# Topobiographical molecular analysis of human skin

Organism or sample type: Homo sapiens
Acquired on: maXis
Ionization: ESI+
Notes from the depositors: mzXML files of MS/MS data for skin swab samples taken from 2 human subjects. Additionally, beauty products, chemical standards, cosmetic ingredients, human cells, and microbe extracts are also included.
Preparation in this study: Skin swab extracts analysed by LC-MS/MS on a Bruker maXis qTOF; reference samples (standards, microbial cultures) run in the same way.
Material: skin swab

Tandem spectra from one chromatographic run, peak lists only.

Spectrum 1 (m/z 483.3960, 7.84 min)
+++, 40-100%:
481.3658, 141.1124, 383.3167
++, 10-40%:
435.3690, 195.1224, 384.3064, 147.1021, 151.1014, 267.1739, 480.4482, 281.2006, 436.3754, 121.1014, 227.1295, 463.3690, 171.1041, 125.0945, 142.9373, 184.8906, 311.8203, 341.2289, 437.3715

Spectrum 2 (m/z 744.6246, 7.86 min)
+++, 40-100%:
727.5562, 173.1532, 117.0907, 115.1118, 214.1536, 175.1316, 232.1867, 269.7160, 728.5624, 233.1767
++, 10-40%:
231.1946, 221.1388, 185.1312, 270.2213, 133.0877, 729.5610, 272.1971, 298.7410, 485.2459, 337.1022, 291.2162, 463.3709

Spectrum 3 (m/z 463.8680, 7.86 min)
+++, 40-100%:
383.3141, 455.3267
++, 10-40%:
173.1539, 384.3148, 455.8294, 214.1548, 243.1797, 272.6976, 456.3355, 115.1105, 185.1346
+, 0-10%:
174.1608, 175.1349, 452.8454, 385.3245, 453.3549, 117.0910, 309.2311, 454.3676, 461.8610, 406.3299, 444.3256

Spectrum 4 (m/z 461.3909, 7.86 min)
+++, 40-100%:
383.3125
++, 10-40%:
361.3313, 173.1517, 452.8474, 455.3312, 455.8298, 362.3349, 378.3567, 243.1753, 347.2797
+, 0-10%:
384.3189, 301.2220, 453.3529, 272.1970, 379.3591, 115.1127, 214.1547, 233.1776, 453.8524, 175.1313, 301.7139, 369.2559

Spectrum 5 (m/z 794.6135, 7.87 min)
+++, 40-100%:
790.6226, 485.2593, 423.2504, 141.1176
++, 10-40%:
326.2115, 142.9372, 199.1283, 226.9511, 276.9426, 635.1230, 173.1523, 401.2442, 403.1421, 415.8510, 556.8239, 177.1286, 205.1375, 367.1085, 791.6107, 479.2272, 486.2552, 463.2603

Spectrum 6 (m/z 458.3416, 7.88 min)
+++, 40-100%:
361.3311
++, 10-40%:
151.0969, 362.3338, 173.1545
+, 0-10%:
231.1952, 133.0858, 115.1120, 378.3616, 117.0913, 175.1309, 299.2962, 291.2155, 347.2821, 289.2340, 233.1710, 349.2597, 387.2782, 456.3764, 455.3651, 363.3391, 298.7390, 152.0989

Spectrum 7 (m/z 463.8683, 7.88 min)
+++, 40-100%:
383.3128, 455.3285
++, 10-40%:
173.1535, 455.8310, 453.3454, 115.1112, 243.1729, 456.3331, 384.3171, 214.1550
+, 0-10%:
461.3715, 452.8499, 175.1339, 189.1511, 272.1945, 272.6988, 177.1112, 185.1303, 174.1554, 117.0894, 233.1729, 330.2314

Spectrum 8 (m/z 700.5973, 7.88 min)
+++, 40-100%:
683.5333
++, 10-40%:
684.5365, 313.3119, 265.1626, 685.5280, 357.3365, 133.0856, 353.2213, 314.3068, 459.2782, 221.1398
+, 0-10%:
639.5026, 269.2899, 401.3508, 297.2426, 578.4896, 249.1381, 694.2757, 131.0696, 175.1024, 466.3252, 586.2958

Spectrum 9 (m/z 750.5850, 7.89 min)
+++, 40-100%:
173.1535, 115.1107, 214.1533, 299.2390, 231.1967
++, 10-40%:
233.1780, 269.7203, 743.5581, 298.7414, 241.1975, 743.0640, 747.5989, 463.3566, 175.1353, 327.7692, 745.5336, 729.5685, 243.1727, 746.5880, 117.0907, 272.1967, 538.4209

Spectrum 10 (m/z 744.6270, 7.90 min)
+++, 40-100%:
173.1525, 727.5562, 231.1955, 728.5601, 115.1124, 243.1760, 289.2338, 233.1755
++, 10-40%:
214.1558, 177.1084, 117.0900, 175.1325, 133.0894, 272.1923, 367.2649, 299.2457, 328.2628, 298.7393, 97.1027, 463.3630, 350.2637, 157.1245

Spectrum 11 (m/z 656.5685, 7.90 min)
+++, 40-100%:
639.5052
++, 10-40%:
640.5037, 133.0840, 177.1134, 358.3380, 313.3060, 221.1379, 517.4438, 645.7699, 173.1610, 416.2504, 485.2500, 147.0766, 117.0922, 179.1294, 180.1340, 195.1228
+, 0-10%:
247.1714, 292.2185, 311.1852, 155.1806, 175.1129

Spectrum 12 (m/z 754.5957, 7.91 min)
+++, 40-100%:
751.5725, 752.0734, 752.5775
++, 10-40%:
753.0751, 115.1111, 117.0901, 173.1528
+, 0-10%:
175.1335, 289.2421, 233.1727, 231.1989, 751.9157, 750.4413, 659.4728, 387.2586, 704.4337, 299.2513, 711.0292, 231.9928, 261.2121, 298.7372, 411.2221

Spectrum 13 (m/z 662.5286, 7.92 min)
+++, 40-100%:
145.1214
++, 10-40%:
217.1824, 289.2347, 649.5219, 659.5353, 254.0290, 133.0894, 641.5073, 658.5236, 175.1470, 506.4086, 591.6464, 659.1100, 180.8684, 186.1199, 361.2807, 417.2672, 264.2638, 365.1303, 541.4035, 567.0556, 200.1311

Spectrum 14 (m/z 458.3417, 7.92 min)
+++, 40-100%:
361.3315, 362.3341
++, 10-40%:
151.0967, 152.0976, 318.1999, 455.3350, 133.0856, 456.3390, 231.1968, 429.2844, 173.1553
+, 0-10%:
271.2091, 383.3208, 101.0924, 362.9264, 142.1160, 291.2154, 115.1124, 337.1351, 149.9890, 249.1851, 299.2751

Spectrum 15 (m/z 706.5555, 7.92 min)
+++, 40-100%:
365.1355
++, 10-40%:
366.1525, 280.2844, 704.4847, 571.4623, 483.2978, 516.2728, 134.9560, 177.1101, 365.3241, 441.3802, 471.3703, 183.0069, 622.3253, 702.5838, 485.2515, 703.5555, 704.6974

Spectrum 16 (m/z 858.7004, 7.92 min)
+++, 40-100%:
841.6257, 842.6371
++, 10-40%:
366.1568, 383.3528, 135.0761, 105.1442, 109.1052, 626.4597, 133.0858, 799.5918, 195.2060, 199.0217, 600.1688, 177.1127, 194.0716, 225.2321, 341.2343, 362.2034, 200.1311, 386.2535, 459.3190, 485.2497

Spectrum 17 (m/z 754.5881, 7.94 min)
+++, 40-100%:
752.0753, 751.5707, 752.5745
++, 10-40%:
753.0779, 173.1536, 233.1738, 115.1128
+, 0-10%:
231.1944, 117.0912, 743.5659, 743.0651, 174.1571, 175.1340, 356.7903, 371.2425, 365.1308, 157.1233, 289.2393, 749.7275, 729.7101, 327.7647, 752.5010

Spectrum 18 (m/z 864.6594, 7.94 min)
+++, 40-100%:
862.6097, 490.9065, 861.6870, 551.4326, 860.6693, 799.0161, 340.1278, 369.0806, 481.2197, 299.1376, 454.3007, 195.1505, 337.0986, 485.3675, 220.0674, 440.3325, 675.6841

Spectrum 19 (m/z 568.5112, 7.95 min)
+++, 40-100%:
551.4510, 552.4532
++, 10-40%:
133.0861, 327.2000, 313.3080, 177.1125
+, 0-10%:
221.1395, 553.4535, 357.3332, 358.3408, 309.1913, 134.0879, 283.1793, 178.1122, 507.4280, 225.2554, 169.2028, 265.1652, 269.2835, 463.3986, 310.2003, 89.0580

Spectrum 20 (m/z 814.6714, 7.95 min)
+++, 40-100%:
798.6061, 797.5965
++, 10-40%:
339.3234, 799.6315, 117.0898, 150.9768, 694.9357, 173.0563, 184.0697, 266.1741, 485.2361, 140.0686, 175.0970, 265.1635, 283.1761, 313.1733, 332.9066, 812.0847, 133.0855, 353.2112, 501.3351, 519.2632

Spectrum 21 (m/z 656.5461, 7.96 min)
+++, 40-100%:
639.4993, 640.5040, 133.0857, 365.1443
++, 10-40%:
641.4924, 357.3345, 249.9987, 221.1344, 641.7643, 125.0938, 175.1313, 266.1644, 445.3866, 107.9619, 338.1032, 540.1553, 177.1058, 270.7149, 290.7282, 291.1284, 538.3870, 313.3118

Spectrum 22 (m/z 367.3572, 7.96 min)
+++, 40-100%:
365.1365
++, 10-40%:
145.1021
+, 0-10%:
151.1429, 117.0704, 132.0638, 365.1931, 137.1405, 301.3010, 199.1447, 325.8490, 105.0667, 115.0507, 119.0839, 171.1133, 133.1031, 173.1300, 187.1439, 324.3363, 121.0992, 123.1160, 159.1186, 161.1307

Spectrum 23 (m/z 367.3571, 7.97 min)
+++, 40-100%:
365.1357
+, 0-10%:
273.2692, 159.1133, 107.9681, 119.0861, 130.0768, 193.2029, 207.2101, 211.9533, 243.1029, 215.1813, 247.2394, 325.2966, 137.1311, 145.0965, 256.2075, 351.2503

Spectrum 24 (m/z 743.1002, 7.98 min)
+++, 40-100%:
231.1954, 173.1518, 233.1735, 298.7381
++, 10-40%:
117.0919, 289.2368, 599.4434, 115.1124, 243.1847, 356.7759, 269.7235, 232.1966, 349.2634, 350.2654, 739.4282, 241.2002, 505.3272, 249.2009, 359.2544, 367.2877, 290.2437, 365.1281

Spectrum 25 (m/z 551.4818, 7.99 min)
+++, 40-100%:
327.2010, 177.1107, 507.4222, 536.9998, 527.9943, 328.2019, 471.3570
++, 10-40%:
357.3430, 314.3084, 221.1395, 310.2041, 309.1999, 507.3004, 153.1624, 178.1171, 235.1711, 133.0855, 186.0875, 211.1409, 161.1172, 198.0218, 498.4683

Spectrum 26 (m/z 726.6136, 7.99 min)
+++, 40-100%:
709.5388
++, 10-40%:
710.5449, 125.1317, 365.1418, 383.3548, 221.1356, 177.1165, 641.1807, 112.1204, 711.5502, 139.1502, 289.1171, 201.0915, 353.2132, 118.0902, 169.1581, 248.9876, 489.4160, 501.3889, 317.9520, 411.2101, 412.3034

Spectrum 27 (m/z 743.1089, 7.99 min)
+++, 40-100%:
231.1956, 173.1535, 233.1763, 301.2159
++, 10-40%:
289.2385, 269.7177, 175.1348, 298.7349, 115.1111, 117.0919, 243.1776, 385.8051, 407.2967, 349.2487, 443.8484, 270.2233, 163.0776, 252.1947, 620.4882, 328.2800, 232.2036, 344.3172

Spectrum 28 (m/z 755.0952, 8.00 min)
+++, 40-100%:
752.0770, 752.5753, 751.5737
++, 10-40%:
753.0792, 173.1528, 175.1339, 115.1112, 117.0904
+, 0-10%:
231.1966, 743.5635, 529.2891, 753.5793, 269.7172, 365.1375, 563.3674, 347.2746, 745.5345, 750.9481, 91.0561, 429.2956, 744.0632, 174.1584

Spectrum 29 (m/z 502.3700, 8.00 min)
+++, 40-100%:
405.3579
++, 10-40%:
406.3599, 195.1222
+, 0-10%:
422.3805, 177.1111, 407.3681, 141.1154, 427.3345, 299.2955, 137.0661, 127.1481, 404.9769, 459.1831, 117.0921, 250.2001, 257.1410, 463.2993, 405.0729, 216.9260, 189.1594, 311.2835

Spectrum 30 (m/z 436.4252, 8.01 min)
+++, 40-100%:
419.3749
++, 10-40%:
195.1229, 420.3784, 133.0864, 177.1115
+, 0-10%:
111.1164, 107.0693, 314.3168, 421.3845, 196.1300, 270.2639, 89.0581, 117.0898, 225.2582, 269.2777, 434.2504, 107.9661, 169.1943, 286.2710, 151.0952, 391.3476, 285.2819

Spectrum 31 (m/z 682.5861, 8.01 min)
+++, 40-100%:
665.5202, 365.1405, 337.1032
++, 10-40%:
177.1138, 666.5191, 384.3549, 221.1349, 265.1645, 339.3287, 133.0876, 438.3534, 603.4286, 95.0837, 305.1579, 676.7963, 366.1387, 415.2557, 577.4628, 309.1839, 327.1948, 383.3663, 530.2632

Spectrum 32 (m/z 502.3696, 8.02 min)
+++, 40-100%:
405.3570
++, 10-40%:
406.3609, 422.3845, 195.1213
+, 0-10%:
407.3649, 365.1320, 139.1501

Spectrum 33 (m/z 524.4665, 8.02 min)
+++, 40-100%:
507.4222
++, 10-40%:
508.4288, 283.1755, 133.0865, 443.3108
+, 0-10%:
177.1118, 314.3168, 225.2543, 265.1642, 313.3095, 357.3345, 269.2809, 222.1386, 522.8395, 506.0891, 115.0721, 359.3412, 509.4295, 141.1649, 269.3070, 481.8044, 127.1502

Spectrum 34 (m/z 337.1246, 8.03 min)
+++, 40-100%:
335.1815, 170.8871

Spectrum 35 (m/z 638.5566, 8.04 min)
+++, 40-100%:
621.4924, 622.4932
++, 10-40%:
339.3325, 623.5051, 383.3497, 221.1354, 559.4183, 270.2180, 371.2311, 107.9681, 178.1117, 259.0957, 177.1133, 295.3159, 580.3896, 117.0904, 173.1556, 177.0966, 492.3217, 636.4318, 167.1809, 357.1586

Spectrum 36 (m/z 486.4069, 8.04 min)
+++, 40-100%:
405.3571, 173.1542, 117.0895
++, 10-40%:
231.2022, 406.3612, 175.1294, 407.3588, 195.1225, 347.2822, 408.3686, 261.1992, 466.4129, 206.1355, 322.2416, 445.3134, 115.0763, 174.1592, 213.1679, 115.1115, 151.0951, 171.0821, 177.1088

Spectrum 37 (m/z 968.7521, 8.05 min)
+++, 40-100%:
965.7471, 964.7454, 966.7495, 963.7383
++, 10-40%:
173.1520, 365.1381, 529.2944, 175.1603, 174.1251, 398.3204, 375.2596, 565.9723, 175.1345, 833.5929, 880.2211, 193.9886, 485.3677, 789.8934, 947.7192, 231.1940, 232.2017, 385.1995

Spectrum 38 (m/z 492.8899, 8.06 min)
+++, 40-100%:
481.8697, 484.3485, 484.8490, 173.1533, 482.3716
++, 10-40%:
490.3860, 214.1526, 482.8763, 231.1952, 117.0888, 243.1742, 115.1116, 491.3844, 269.7178, 490.8821, 272.1995, 185.1329, 241.2019
+, 0-10%:
299.2383, 330.2356, 233.1740, 347.2808

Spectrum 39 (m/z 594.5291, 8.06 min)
+++, 40-100%:
577.4678
++, 10-40%:
327.2033, 578.4660, 579.4771, 265.1598, 177.1110, 328.2020
+, 0-10%:
428.4526, 119.0904, 133.0845, 115.0571, 423.3813, 279.1804, 583.4491, 117.0928, 147.1223, 199.0077, 490.4044, 161.1158, 180.8898, 196.1210, 219.8669

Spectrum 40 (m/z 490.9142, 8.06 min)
+++, 40-100%:
481.8723, 482.3739, 173.1540
++, 10-40%:
484.3506, 484.8497, 115.1109, 485.3512, 243.1763, 482.8770, 214.1561, 269.7193, 301.2178, 185.1359, 298.7384, 231.1951, 272.1987
+, 0-10%:
174.1557, 251.1845, 289.2378, 233.1736, 270.2199, 299.2404

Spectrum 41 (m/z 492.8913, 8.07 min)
+++, 40-100%:
484.3495, 481.8716, 173.1531, 482.3727, 484.8495
++, 10-40%:
214.1540, 490.3821, 115.1116, 243.1757, 482.8742, 490.8857, 485.3515, 231.1954, 269.7212, 301.2184, 117.0900, 272.1954, 233.1739, 491.3878, 272.6959
+, 0-10%:
174.1579, 289.2349

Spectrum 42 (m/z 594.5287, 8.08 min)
+++, 40-100%:
577.4664, 578.4708
++, 10-40%:
327.1988, 177.1121, 579.4731, 239.1516, 133.0851, 283.1787, 265.1616, 339.3253, 471.3679
+, 0-10%:
428.3044, 95.0836, 131.0717, 221.1365, 132.0729, 184.8851, 412.3675, 234.1840, 316.1815, 445.3779, 191.1110

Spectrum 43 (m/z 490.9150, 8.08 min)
+++, 40-100%:
481.8703, 484.3495, 482.3728, 173.1540, 115.1115, 484.8495
++, 10-40%:
482.8741, 214.1556, 231.1952, 233.1743, 485.3509, 117.0906, 243.1764, 269.7183, 272.6957, 483.3790, 289.2364, 301.2190, 298.7400, 272.1977
+, 0-10%:
270.7201, 347.2809

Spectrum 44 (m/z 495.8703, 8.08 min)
+++, 40-100%:
492.8624, 484.3492, 484.8510, 493.3630, 493.8658
++, 10-40%:
173.1512, 485.3523, 243.1753, 115.1116, 231.1964, 117.0897, 214.1559, 233.1745, 272.1966, 485.8589
+, 0-10%:
215.1593, 488.3240, 175.1305, 174.1561, 185.1331, 301.7232, 330.7350

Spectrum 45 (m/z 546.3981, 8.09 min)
+++, 40-100%:
449.3830, 466.4085, 533.4456
++, 10-40%:
467.4139, 450.3888, 239.1465, 543.3860, 451.3886, 471.3862
+, 0-10%:
275.0137, 180.1418, 471.3498, 406.2336, 522.2800, 133.0939, 265.1629, 283.1723, 221.1156, 291.1486, 343.3104, 386.2417, 177.1210

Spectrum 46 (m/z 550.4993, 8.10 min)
+++, 40-100%:
471.3650, 533.4407
++, 10-40%:
534.4453, 472.3664, 450.3871, 283.1764, 177.1117
+, 0-10%:
467.4125, 473.3786, 449.3893, 535.4401, 339.3263, 167.1805, 123.1173, 133.0833, 240.1454, 451.3904, 97.0942, 198.1785, 257.2716, 445.3826, 436.7770

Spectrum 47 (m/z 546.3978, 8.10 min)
+++, 40-100%:
449.3826, 466.4090
++, 10-40%:
450.3886, 533.4418, 467.4133, 177.1128
+, 0-10%:
451.3861, 221.1395, 239.1452, 543.3861, 213.1679, 339.3292, 544.4099, 117.0942, 255.2347, 368.9357, 124.9939, 353.3028, 450.5120, 270.9735, 532.3977, 261.1125

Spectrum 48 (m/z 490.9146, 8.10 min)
+++, 40-100%:
481.8721, 484.3480, 482.3714, 173.1536, 115.1117
++, 10-40%:
484.8522, 214.1543, 243.1756, 485.3498, 231.1940, 272.1968, 269.7185, 301.2177, 482.8749, 270.2177, 174.1560
+, 0-10%:
241.2005, 298.7370, 233.1788, 116.1143, 289.2355, 185.1325

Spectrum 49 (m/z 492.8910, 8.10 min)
+++, 40-100%:
481.8707, 484.3496, 173.1530, 484.8519, 482.3733
++, 10-40%:
214.1558, 231.1957, 243.1768, 490.3847, 272.1964, 485.3505, 269.7203, 301.2140, 185.1337, 482.8752, 115.1115, 490.8861
+, 0-10%:
289.2367, 491.3851, 270.2193, 174.1561, 272.6970

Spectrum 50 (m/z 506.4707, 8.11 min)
+++, 40-100%:
489.4120
++, 10-40%:
133.0826, 239.1507, 490.4115, 503.3292, 503.8270, 340.3235, 441.3556
+, 0-10%:
491.4258, 272.8226, 287.1766, 184.8920, 242.8117, 449.7879, 231.1729, 244.0991, 96.9226, 111.1122, 307.1617, 462.1104, 93.9472, 107.0879

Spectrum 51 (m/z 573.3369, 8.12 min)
+++, 40-100%:
494.4415, 469.3495, 337.1116, 405.2850, 283.1735, 495.4512, 361.2584, 528.9960, 133.0964, 195.0639, 442.8312
++, 10-40%:
277.2110, 154.0459, 493.4386, 177.1182, 265.2151, 269.8686, 271.1930, 529.8184, 557.3829, 563.7942, 142.9371

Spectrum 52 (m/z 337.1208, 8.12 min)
+++, 40-100%:
224.1416, 195.1007, 324.1826, 123.1183

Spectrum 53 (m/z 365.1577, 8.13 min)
+++, 40-100%:
105.0342, 179.0921, 243.0966, 158.9629, 145.9600, 177.1234, 259.0157

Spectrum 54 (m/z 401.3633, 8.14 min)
+++, 40-100%:
383.3308, 303.2748, 165.1278, 355.1100, 129.0697, 147.1152, 211.1408, 399.3054, 159.1108, 171.1185, 183.1242, 291.2664, 341.3133, 107.0857, 109.1011, 149.0531, 178.1382, 301.2562, 133.0856

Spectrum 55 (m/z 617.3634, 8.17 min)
+++, 40-100%:
538.4653, 497.3723, 107.9681, 389.2016, 539.4758, 540.4625, 221.0744, 278.0987, 307.1859, 361.2621, 573.7033
++, 10-40%:
126.0541, 195.0657, 337.0998, 425.3309, 142.9408, 284.2728, 615.4438, 175.1313, 192.1350, 284.1321, 538.3669

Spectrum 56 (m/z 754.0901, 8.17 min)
+++, 40-100%:
751.5735, 752.0745
++, 10-40%:
752.5786, 173.1527, 115.1106
+, 0-10%:
117.0910, 617.3259, 751.4910, 743.0593, 231.1968, 175.1339, 233.1707, 744.0590, 751.7947, 743.5670, 387.2715, 371.2350, 234.1823, 365.1394, 369.2582

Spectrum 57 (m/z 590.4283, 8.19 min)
+++, 40-100%:
510.4370, 493.4087
++, 10-40%:
511.4351, 494.4114, 133.0852, 283.1789, 365.1335
+, 0-10%:
495.4150, 512.4374, 515.3896, 139.1547, 187.1465, 397.2874, 156.1851, 278.1151, 135.0738, 175.1312, 270.8163, 183.0998, 249.1619, 334.1810, 98.9727

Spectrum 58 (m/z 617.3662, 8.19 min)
+++, 40-100%:
538.4656, 497.3807, 537.4366, 365.1317, 265.1079, 285.2590, 572.9250, 183.1025, 382.3521, 407.0796, 105.0647, 500.3813, 329.2348, 175.1364, 416.3417, 572.4111, 243.1182, 246.0659, 582.3786, 253.1456, 273.1508, 307.3042

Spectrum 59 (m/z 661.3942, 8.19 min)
+++, 40-100%:
541.4039, 542.4131
++, 10-40%:
557.3972, 659.4772, 582.4882, 337.0975, 658.4974, 243.1288, 272.1626, 538.4599, 229.1427, 265.1856, 335.3123, 447.2723, 132.9816, 273.0062, 316.7014, 385.3631, 239.0913, 288.1508, 653.4157, 142.9373

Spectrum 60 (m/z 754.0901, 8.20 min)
+++, 40-100%:
752.0737, 751.5728
++, 10-40%:
752.5757, 173.1536
+, 0-10%:
233.1750, 231.1946, 115.1117, 117.0901, 365.1370, 743.0588, 743.5789, 744.0638, 269.7196, 602.4307, 232.1932, 289.2370, 746.0146, 543.3934, 116.1194, 744.5676, 647.7918, 708.4650

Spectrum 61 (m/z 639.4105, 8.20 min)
+++, 40-100%:
559.4173
++, 10-40%:
560.4215, 515.3891
+, 0-10%:
561.4159, 557.4807, 556.4738, 623.5050, 137.1008, 270.2276, 298.0964, 377.1295, 118.9754, 192.1320, 269.7278, 499.3824, 539.4596, 298.7455, 452.8650, 515.4598, 594.4312, 115.0762, 175.0522

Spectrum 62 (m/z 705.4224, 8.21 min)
+++, 40-100%:
365.1349
++, 10-40%:
586.4440, 585.4366, 617.3234, 366.1338, 239.0914, 309.1276, 229.2420, 178.0930, 601.4289, 660.9689, 186.1252, 582.4998, 605.4537, 165.1225, 272.1986, 265.1005, 283.1842, 302.0397, 360.8348, 241.2124, 292.9017

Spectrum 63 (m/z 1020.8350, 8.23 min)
+++, 40-100%:
231.1971, 331.2475, 661.3544, 296.1879, 198.0442, 174.1566, 291.2066, 235.1955, 559.3229, 173.1539, 175.1603, 225.1279, 340.2197, 657.4679, 976.9658
++, 10-40%:
1018.6733, 289.2336
